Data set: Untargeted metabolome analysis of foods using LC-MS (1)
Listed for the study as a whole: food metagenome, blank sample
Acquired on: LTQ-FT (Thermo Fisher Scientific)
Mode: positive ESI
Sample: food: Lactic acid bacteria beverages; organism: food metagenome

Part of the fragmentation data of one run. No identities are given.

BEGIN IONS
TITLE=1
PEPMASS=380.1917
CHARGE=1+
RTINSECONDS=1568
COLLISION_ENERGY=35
167.016 10
194.195 18
195.045 100
220.171 2
222.065 10
237.057 4
238.060 7
267.280 2
290.207 4
294.267 4
303.319 3
311.850 4
320.222 19
326.994 5
332.267 3
335.191 9
344.261 54
345.246 8
350.207 3
352.273 12
362.225 96
363.285 64
END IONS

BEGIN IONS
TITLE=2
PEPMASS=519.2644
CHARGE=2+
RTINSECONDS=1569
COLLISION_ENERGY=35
357.615 4
396.646 57
397.469 7
402.663 3
411.693 100
412.428 16
420.658 6
429.256 5
429.995 19
438.590 9
439.299 5
477.811 6
492.769 17
493.448 4
501.876 69
510.400 21
511.060 40
713.576 2
714.487 4
811.277 3
812.514 3
END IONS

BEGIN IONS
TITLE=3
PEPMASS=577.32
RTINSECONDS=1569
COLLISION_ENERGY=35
371.103 5
377.192 5
389.190 4
406.937 4
424.234 23
432.276 9
442.194 53
453.899 10
460.272 100
468.990 11
477.949 4
486.895 8
514.340 3
523.323 8
534.600 9
541.266 15
549.255 5
558.360 22
559.146 39
560.567 3
567.403 19
568.010 14
END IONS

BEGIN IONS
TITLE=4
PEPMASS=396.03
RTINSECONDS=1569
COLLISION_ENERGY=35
159.130 2
233.978 4
275.986 25
277.307 5
305.986 53
307.867 3
317.745 4
336.205 5
339.989 2
348.015 10
351.897 2
358.011 8
359.946 14
368.242 3
376.310 2
377.324 8
378.021 100
381.292 2
382.083 6
384.168 8
386.346 2
387.812 5
END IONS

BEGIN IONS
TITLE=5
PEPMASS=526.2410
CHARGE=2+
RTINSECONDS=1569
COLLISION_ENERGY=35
204.063 6
209.970 6
243.295 2
303.413 2
364.865 4
424.868 3
431.171 13
460.251 3
492.846 6
496.959 3
502.377 8
508.301 2
510.679 7
517.279 100
518.355 3
519.661 5
521.633 2
603.375 59
635.776 3
830.456 22
848.405 66
END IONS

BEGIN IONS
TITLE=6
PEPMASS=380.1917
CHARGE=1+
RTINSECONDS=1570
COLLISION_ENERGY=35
166.156 2
167.101 8
195.101 100
215.110 3
222.052 8
237.121 4
238.130 7
290.141 3
294.281 4
303.220 2
306.213 2
309.332 2
318.235 4
320.234 17
327.179 3
335.324 9
344.263 41
345.305 4
352.329 11
362.275 90
363.196 77
369.218 2
END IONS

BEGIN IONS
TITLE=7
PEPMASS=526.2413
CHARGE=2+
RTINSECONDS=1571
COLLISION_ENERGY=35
204.104 6
364.277 4
372.043 9
415.591 4
430.992 6
450.101 5
466.072 9
483.011 24
486.045 9
496.317 3
517.325 81
518.089 11
518.817 2
603.392 69
679.681 8
830.379 53
848.506 100
849.422 3
914.315 2
END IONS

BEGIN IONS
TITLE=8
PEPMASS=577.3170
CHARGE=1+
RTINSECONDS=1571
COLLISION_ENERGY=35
343.127 5
361.021 5
371.327 8
389.101 5
396.944 6
414.481 7
424.154 24
432.269 10
442.299 42
453.969 9
460.272 100
468.857 11
469.467 4
487.401 4
517.218 4
523.026 7
541.377 18
549.613 11
558.559 39
559.387 25
560.387 5
567.643 41
END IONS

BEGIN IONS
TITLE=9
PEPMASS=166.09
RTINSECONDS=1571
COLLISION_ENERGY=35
119.932 100
148.975 9
END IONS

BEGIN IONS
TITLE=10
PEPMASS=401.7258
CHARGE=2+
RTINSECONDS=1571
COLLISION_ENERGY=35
200.068 3
244.215 44
281.199 9
299.235 80
300.273 3
310.552 3
328.718 5
337.176 3
365.235 3
378.352 6
382.749 7
390.419 5
393.075 17
475.062 3
504.270 100
505.228 7
520.444 3
541.538 2
559.374 97
560.347 5
603.597 11
656.396 7
END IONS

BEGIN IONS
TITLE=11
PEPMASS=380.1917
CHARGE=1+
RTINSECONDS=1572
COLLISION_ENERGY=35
166.957 5
194.086 7
195.157 100
222.115 10
237.214 3
238.232 4
289.872 3
299.027 2
318.325 2
320.282 14
327.237 2
332.370 2
335.376 5
344.226 26
345.219 5
352.281 7
362.219 65
363.269 76
364.336 3
END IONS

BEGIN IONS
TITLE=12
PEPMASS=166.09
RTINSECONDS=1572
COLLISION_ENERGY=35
119.951 100
148.968 9
END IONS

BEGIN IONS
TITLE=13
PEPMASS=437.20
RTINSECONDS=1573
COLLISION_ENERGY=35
203.121 100
332.124 3
391.006 8
419.165 23
424.977 2
END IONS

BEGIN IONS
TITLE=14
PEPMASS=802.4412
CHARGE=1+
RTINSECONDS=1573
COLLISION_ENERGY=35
244.174 32
281.340 3
396.227 4
403.044 3
407.290 5
504.370 100
531.696 5
541.214 6
542.379 6
559.516 54
603.037 3
603.654 5
656.348 2
674.411 8
679.129 5
701.085 2
704.417 4
721.223 2
766.830 3
770.744 4
784.529 14
785.490 29
END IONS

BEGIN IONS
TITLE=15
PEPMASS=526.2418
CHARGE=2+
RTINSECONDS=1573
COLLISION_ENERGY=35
204.145 10
209.936 5
413.016 2
416.067 5
428.610 4
431.135 7
467.923 3
477.320 5
508.000 2
517.266 100
518.179 6
559.336 5
579.772 3
603.419 45
829.832 4
830.503 21
847.850 4
848.503 64
END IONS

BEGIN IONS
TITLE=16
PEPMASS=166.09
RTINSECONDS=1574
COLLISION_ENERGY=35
119.944 100
148.892 8
END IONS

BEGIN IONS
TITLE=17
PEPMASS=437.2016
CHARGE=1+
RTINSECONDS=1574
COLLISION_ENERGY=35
185.018 4
203.149 100
234.958 4
332.123 3
374.288 3
388.738 3
391.233 3
408.347 4
419.304 23
END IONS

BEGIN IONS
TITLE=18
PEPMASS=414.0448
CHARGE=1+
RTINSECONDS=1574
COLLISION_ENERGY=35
166.143 8
249.086 16
286.741 5
294.148 44
296.249 4
318.078 5
323.984 100
348.399 11
354.073 6
355.361 5
366.149 7
381.142 8
381.751 6
384.011 11
392.247 9
393.332 12
396.296 52
398.038 6
402.239 11
403.009 6
405.023 95
407.462 7
END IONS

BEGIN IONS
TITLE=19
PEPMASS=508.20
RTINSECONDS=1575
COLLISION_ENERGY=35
166.040 100
324.943 26
328.065 8
342.878 18
374.337 8
375.205 6
393.803 18
401.836 6
403.314 66
409.130 8
417.760 27
426.686 44
427.372 21
453.975 12
468.006 7
480.161 14
481.738 6
490.340 20
493.527 10
496.351 20
498.830 37
499.521 10
END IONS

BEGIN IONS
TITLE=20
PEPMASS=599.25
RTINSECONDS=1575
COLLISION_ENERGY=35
270.974 7
272.091 7
311.322 2
432.930 5
433.991 7
437.126 3
456.552 2
471.010 3
497.774 2
500.390 9
515.257 38
518.371 3
527.011 5
533.174 2
545.245 38
555.513 3
558.956 2
563.129 7
568.308 3
581.266 100
583.254 2
END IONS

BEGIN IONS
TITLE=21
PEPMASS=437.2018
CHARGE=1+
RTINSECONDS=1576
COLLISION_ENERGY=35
203.137 100
332.031 2
391.119 3
419.221 13
END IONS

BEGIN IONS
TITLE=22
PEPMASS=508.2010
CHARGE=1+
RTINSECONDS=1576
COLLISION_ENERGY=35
166.055 100
324.872 15
328.073 6
342.828 5
375.273 8
384.853 8
403.243 54
408.927 4
417.745 25
418.375 6
426.059 6
427.006 22
434.391 4
446.485 5
448.095 17
451.230 4
463.656 5
474.165 6
480.067 5
490.131 8
495.797 11
498.806 16
END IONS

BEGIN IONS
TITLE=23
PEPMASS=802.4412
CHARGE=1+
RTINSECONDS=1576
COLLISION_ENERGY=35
232.179 3
244.126 38
261.205 8
281.244 13
299.133 2
407.201 3
444.440 4
486.391 3
487.260 5
504.332 89
531.441 4
541.373 4
559.383 100
603.395 10
656.263 6
674.349 6
680.038 5
686.899 3
755.721 2
767.633 3
784.542 12
785.594 14
END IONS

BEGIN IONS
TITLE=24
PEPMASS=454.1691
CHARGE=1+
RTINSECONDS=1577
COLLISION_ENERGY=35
166.001 79
166.798 5
274.997 10
284.992 9
288.826 80
293.100 100
328.115 8
329.069 10
346.010 5
373.319 6
376.207 6
399.275 4
409.980 5
417.740 4
426.038 5
427.224 23
435.662 28
436.438 13
441.318 29
442.061 26
444.477 16
445.406 5
END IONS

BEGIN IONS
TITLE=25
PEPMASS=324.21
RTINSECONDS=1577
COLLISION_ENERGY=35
212.132 2
268.145 100
END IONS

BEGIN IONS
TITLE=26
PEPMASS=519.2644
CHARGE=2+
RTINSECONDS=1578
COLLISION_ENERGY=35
227.068 5
396.361 61
411.334 88
420.385 11
429.414 42
438.374 51
468.402 4
477.389 38
483.348 9
492.336 51
501.323 100
510.285 48
510.994 3
565.372 3
595.330 3
649.487 6
697.135 3
713.473 7
775.309 6
793.491 10
811.508 15
875.653 4
END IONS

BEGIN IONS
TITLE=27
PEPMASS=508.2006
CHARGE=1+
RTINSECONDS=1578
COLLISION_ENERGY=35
162.815 12
165.963 100
246.991 9
324.911 27
328.176 4
343.144 7
345.856 5
375.270 11
403.186 46
409.105 5
418.133 11
420.959 5
425.964 8
426.804 18
448.254 25
458.928 9
472.176 7
484.965 11
489.473 5
490.205 15
496.171 31
498.857 24
END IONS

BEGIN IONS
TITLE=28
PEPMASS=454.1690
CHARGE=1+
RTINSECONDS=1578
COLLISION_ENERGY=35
166.028 100
190.154 13
270.906 14
293.113 43
309.353 23
328.354 7
329.014 47
363.836 35
370.332 11
372.355 8
375.455 16
425.944 18
435.902 27
442.338 16
END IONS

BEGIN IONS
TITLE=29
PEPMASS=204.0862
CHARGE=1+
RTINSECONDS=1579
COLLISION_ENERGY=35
83.939 3
84.962 4
95.991 12
97.013 2
113.878 56
126.034 47
126.928 5
138.014 25
143.939 68
144.960 13
149.951 7
155.968 28
162.024 4
162.895 4
167.920 100
186.042 67
186.996 12
END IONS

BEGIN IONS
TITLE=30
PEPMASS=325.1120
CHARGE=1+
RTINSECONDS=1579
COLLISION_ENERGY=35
126.922 2
212.082 6
258.811 3
268.145 100
269.220 30
271.088 4
289.138 8
307.046 6
END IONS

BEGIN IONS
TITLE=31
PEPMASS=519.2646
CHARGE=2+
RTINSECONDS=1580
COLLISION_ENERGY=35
227.027 6
396.323 53
402.331 5
411.306 69
420.334 14
429.348 54
438.295 53
438.938 5
468.360 5
477.370 43
483.360 12
492.331 70
501.340 100
510.277 45
595.286 4
649.338 6
697.432 5
713.484 4
775.388 6
793.336 8
811.482 24
875.498 3
END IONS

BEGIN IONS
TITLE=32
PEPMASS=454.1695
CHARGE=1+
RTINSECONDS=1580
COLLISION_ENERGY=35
166.081 45
223.054 5
288.768 100
292.898 19
329.112 24
346.138 7
407.417 4
426.973 64
435.451 17
436.310 20
444.752 6
445.444 9
END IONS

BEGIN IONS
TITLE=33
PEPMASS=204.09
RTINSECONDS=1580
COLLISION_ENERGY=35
83.942 2
95.873 12
96.921 2
113.958 57
125.957 39
127.002 7
137.965 27
143.900 70
144.970 10
150.084 9
155.968 22
162.011 3
162.929 5
167.886 100
185.998 63
187.097 9
END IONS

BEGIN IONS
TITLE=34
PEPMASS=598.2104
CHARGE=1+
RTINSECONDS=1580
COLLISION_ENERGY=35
194.911 2
205.159 6
241.229 7
271.051 82
289.265 3
432.967 100
466.428 5
501.239 2
502.091 3
568.503 4
574.699 5
577.372 6
580.354 3
588.522 3
590.429 8
596.038 8
END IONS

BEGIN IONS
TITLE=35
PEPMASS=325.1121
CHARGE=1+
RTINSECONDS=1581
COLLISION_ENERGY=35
212.117 6
268.149 100
269.197 27
271.068 2
288.935 5
307.132 2
END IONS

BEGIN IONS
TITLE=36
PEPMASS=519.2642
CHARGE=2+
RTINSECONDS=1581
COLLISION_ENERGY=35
227.044 8
396.294 54
396.946 6
411.418 77
420.500 12
429.424 68
438.274 60
438.979 7
459.348 5
468.709 6
477.400 49
483.513 14
492.377 83
501.357 100
510.355 58
631.423 9
649.533 6
775.597 5
793.427 8
811.400 24
812.553 7
857.588 4
END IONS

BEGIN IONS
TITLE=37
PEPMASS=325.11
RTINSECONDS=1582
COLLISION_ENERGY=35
212.091 4
268.156 100
269.190 22
288.869 5
307.047 3
END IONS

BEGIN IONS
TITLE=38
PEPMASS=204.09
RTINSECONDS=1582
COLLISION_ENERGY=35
83.961 3
84.919 2
95.980 14
96.998 5
113.882 52
125.967 42
126.943 4
138.024 19
143.984 56
144.984 13
150.036 9
156.027 24
162.047 4
162.962 5
167.973 100
174.192 4
175.857 3
186.028 58
187.075 3
END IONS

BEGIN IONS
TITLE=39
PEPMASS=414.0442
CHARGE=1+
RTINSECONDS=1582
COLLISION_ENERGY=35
157.104 2
166.180 6
249.301 7
294.071 15
301.138 4
306.027 7
324.129 100
348.793 3
352.317 4
353.713 7
364.203 2
370.386 3
378.178 5
384.198 4
386.788 2
395.452 17
396.153 32
404.803 26
405.412 4
END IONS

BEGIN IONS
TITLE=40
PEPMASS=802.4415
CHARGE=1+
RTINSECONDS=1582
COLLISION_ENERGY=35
244.154 48
281.187 13
306.987 3
316.365 4
407.663 8
504.246 100
531.540 5
541.351 7
542.300 12
559.523 94
656.170 23
719.795 16
785.586 36
END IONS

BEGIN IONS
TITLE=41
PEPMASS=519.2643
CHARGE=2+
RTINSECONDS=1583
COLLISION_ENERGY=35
227.248 9
396.261 14
396.958 13
402.341 4
411.363 32
420.671 6
429.452 35
438.380 62
439.288 6
468.176 7
477.286 32
477.989 17
482.832 11
483.904 11
492.430 100
501.176 22
501.815 56
510.357 69
511.166 4
697.373 5
713.494 7
811.415 7
END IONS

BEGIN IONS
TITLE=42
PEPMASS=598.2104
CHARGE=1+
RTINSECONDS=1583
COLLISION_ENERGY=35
253.064 2
271.070 11
272.074 4
311.081 3
379.241 3
433.331 3
434.029 4
437.259 4
447.360 3
489.755 3
500.576 6
515.286 52
527.263 8
545.240 48
563.291 12
568.880 3
581.197 100
584.025 5
589.475 4
END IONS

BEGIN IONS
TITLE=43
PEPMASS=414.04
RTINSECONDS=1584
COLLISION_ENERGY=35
166.058 12
249.080 19
271.045 3
288.287 3
294.006 23
301.080 4
306.052 7
323.988 100
352.046 2
354.091 10
365.219 3
368.364 4
370.302 5
377.899 7
383.951 9
388.439 2
395.364 15
396.178 66
397.330 6
404.884 26
END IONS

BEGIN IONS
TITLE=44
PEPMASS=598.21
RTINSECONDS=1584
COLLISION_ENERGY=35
223.271 3
241.060 17
252.849 8
271.007 100
288.929 4
364.432 2
397.095 8
415.119 5
432.422 9
433.130 52
483.172 3
507.982 3
543.827 10
557.080 4
557.689 2
562.385 2
579.430 14
580.414 13
581.288 10
585.156 2
586.608 14
588.567 4
END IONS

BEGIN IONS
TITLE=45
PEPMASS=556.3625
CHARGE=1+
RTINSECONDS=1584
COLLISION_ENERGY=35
175.975 6
372.686 5
373.317 8
391.015 100
415.731 8
420.081 26
426.019 7
447.836 7
466.320 5
473.842 20
491.878 11
502.442 22
512.413 36
515.134 8
520.206 10
535.708 9
538.866 29
540.469 9
542.376 19
544.207 15
545.633 38
546.977 13
END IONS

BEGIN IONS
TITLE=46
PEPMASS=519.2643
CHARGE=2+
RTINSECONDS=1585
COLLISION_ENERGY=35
226.977 5
396.266 19
397.010 10
411.523 36
420.232 7
429.556 27
430.490 3
438.549 36
468.456 6
477.482 60
483.466 19
492.288 62
492.949 46
501.462 100
510.270 83
510.917 13
595.299 3
649.446 5
697.661 3
793.434 6
811.360 14
812.451 6
END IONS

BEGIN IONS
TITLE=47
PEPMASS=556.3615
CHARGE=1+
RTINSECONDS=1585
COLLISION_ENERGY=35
259.996 9
391.074 100
423.682 10
433.529 12
474.106 15
485.178 12
494.178 17
495.651 13
497.069 18
499.129 22
501.724 31
514.310 33
520.570 11
523.042 10
525.442 10
527.343 17
530.077 11
538.550 37
539.397 12
542.545 46
544.321 75
545.945 21
END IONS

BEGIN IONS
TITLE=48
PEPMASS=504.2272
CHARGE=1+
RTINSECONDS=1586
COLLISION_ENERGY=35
146.972 19
166.028 15
177.141 3
245.065 30
260.000 83
313.031 3
329.821 6
342.150 4
356.226 3
358.155 100
431.258 4
440.378 6
455.812 9
468.176 7
469.476 3
479.028 4
486.144 66
487.137 12
489.708 4
491.599 6
492.310 3
494.986 4
END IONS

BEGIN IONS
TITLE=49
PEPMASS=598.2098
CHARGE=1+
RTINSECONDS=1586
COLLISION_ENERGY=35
223.117 6
241.030 31
252.892 6
271.074 93
288.338 8
402.969 5
415.293 8
426.672 4
432.401 19
433.029 100
467.812 6
471.171 8
500.308 10
513.479 5
525.676 14
548.873 8
556.387 4
561.361 4
573.812 4
579.508 32
580.194 11
586.249 7
END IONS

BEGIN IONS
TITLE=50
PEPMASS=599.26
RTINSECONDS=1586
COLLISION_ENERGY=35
240.985 5
271.078 14
272.049 5
311.125 3
343.341 2
379.031 3
433.128 5
434.037 5
500.380 3
503.165 3
515.258 48
527.301 7
545.193 53
563.148 14
581.178 100
587.810 2
END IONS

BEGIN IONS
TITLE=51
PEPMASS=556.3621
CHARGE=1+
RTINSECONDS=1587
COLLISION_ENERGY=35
167.054 31
279.205 13
314.362 10
354.927 9
371.653 13
390.465 10
391.121 100
442.045 11
448.387 7
464.730 14
472.687 8
506.839 12
507.887 35
516.299 10
520.095 14
528.706 38
529.994 8
531.805 14
538.085 37
544.471 68
547.027 7
547.962 9
END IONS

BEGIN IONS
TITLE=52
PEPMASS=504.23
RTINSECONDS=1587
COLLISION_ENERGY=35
147.152 12
166.011 8
243.239 4
245.009 46
260.208 39
312.874 3
321.296 4
329.157 13
329.995 6
340.192 3
358.138 100
422.332 5
437.030 8
440.293 7
446.886 6
455.840 8
459.287 3
468.243 3
480.738 4
486.191 26
487.555 4
488.954 5
END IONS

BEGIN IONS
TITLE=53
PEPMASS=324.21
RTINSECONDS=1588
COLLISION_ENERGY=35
212.145 4
268.230 100
END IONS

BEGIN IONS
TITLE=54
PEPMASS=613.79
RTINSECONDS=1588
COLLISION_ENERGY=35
207.049 4
277.237 13
372.160 11
404.935 8
433.349 3
434.164 10
452.324 14
487.916 11
493.003 18
528.792 12
529.881 38
531.232 6
547.190 6
560.364 6
565.440 34
576.480 8
577.757 94
580.945 40
586.888 28
595.218 31
596.435 100
604.510 29
END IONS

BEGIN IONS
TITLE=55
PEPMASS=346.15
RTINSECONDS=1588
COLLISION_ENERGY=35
119.992 7
166.059 100
241.945 2
260.266 8
278.239 3
302.123 9
316.189 5
328.353 4
329.237 9
331.299 13
336.934 66
339.720 14
END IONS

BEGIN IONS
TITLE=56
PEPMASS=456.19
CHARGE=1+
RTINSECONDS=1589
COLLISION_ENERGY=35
129.055 4
166.048 5
275.242 8
291.046 100
294.201 2
370.118 2
381.305 7
396.074 4
407.122 13
407.831 6
427.097 2
435.804 5
437.942 32
438.708 3
443.878 2
446.994 3
448.898 14
END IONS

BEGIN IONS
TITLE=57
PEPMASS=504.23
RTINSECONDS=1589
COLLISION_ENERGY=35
146.994 6
216.157 3
245.089 56
260.218 54
358.099 100
359.754 9
425.444 25
468.119 11
471.757 22
486.134 26
487.451 10
END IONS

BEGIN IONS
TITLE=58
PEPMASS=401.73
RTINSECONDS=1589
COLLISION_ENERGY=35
147.119 3
182.161 3
199.951 4
209.076 2
209.997 2
227.057 2
233.114 6
244.227 34
281.260 5
297.995 6
299.289 100
309.201 4
311.115 4
335.226 4
355.020 3
358.065 3
366.306 14
377.312 4
384.296 5
392.724 8
394.946 2
END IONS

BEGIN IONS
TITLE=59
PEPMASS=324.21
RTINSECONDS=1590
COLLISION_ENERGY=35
212.122 4
268.244 100
305.972 3
END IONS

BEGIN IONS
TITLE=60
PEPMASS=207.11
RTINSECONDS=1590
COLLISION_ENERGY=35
88.907 11
118.866 2
123.081 5
133.065 39
137.056 2
143.026 2
144.995 32
146.964 23
148.947 5
151.063 75
152.940 4
161.048 16
162.967 5
164.971 11
169.082 5
170.974 6
177.070 13
178.835 43
189.069 100
198.131 7
END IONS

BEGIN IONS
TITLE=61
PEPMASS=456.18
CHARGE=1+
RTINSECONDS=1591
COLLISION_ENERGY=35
129.008 3
166.092 10
273.202 3
288.880 5
290.932 100
292.956 4
294.069 3
329.201 6
330.090 3
422.018 2
427.376 8
428.296 6
437.911 17
443.515 4
446.862 7
447.758 7
END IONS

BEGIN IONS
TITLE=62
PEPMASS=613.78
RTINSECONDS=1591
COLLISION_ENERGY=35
385.204 42
389.181 25
394.318 41
429.259 43
448.016 29
452.304 35
468.389 34
486.272 59
501.663 55
523.769 97
560.407 23
563.965 31
565.218 23
571.001 27
576.254 39
577.423 51
582.135 55
586.239 36
595.220 56
596.377 100
600.680 43
601.503 52
END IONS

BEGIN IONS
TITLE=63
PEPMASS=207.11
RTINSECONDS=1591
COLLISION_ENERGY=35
88.980 10
99.033 4
123.076 7
131.021 2
132.924 76
142.864 6
144.944 30
146.996 25
151.009 83
155.985 3
159.002 3
160.990 35
163.181 6
164.913 12
170.983 13
175.084 2
176.979 24
179.009 78
183.108 4
189.023 100
191.191 7
198.048 3
END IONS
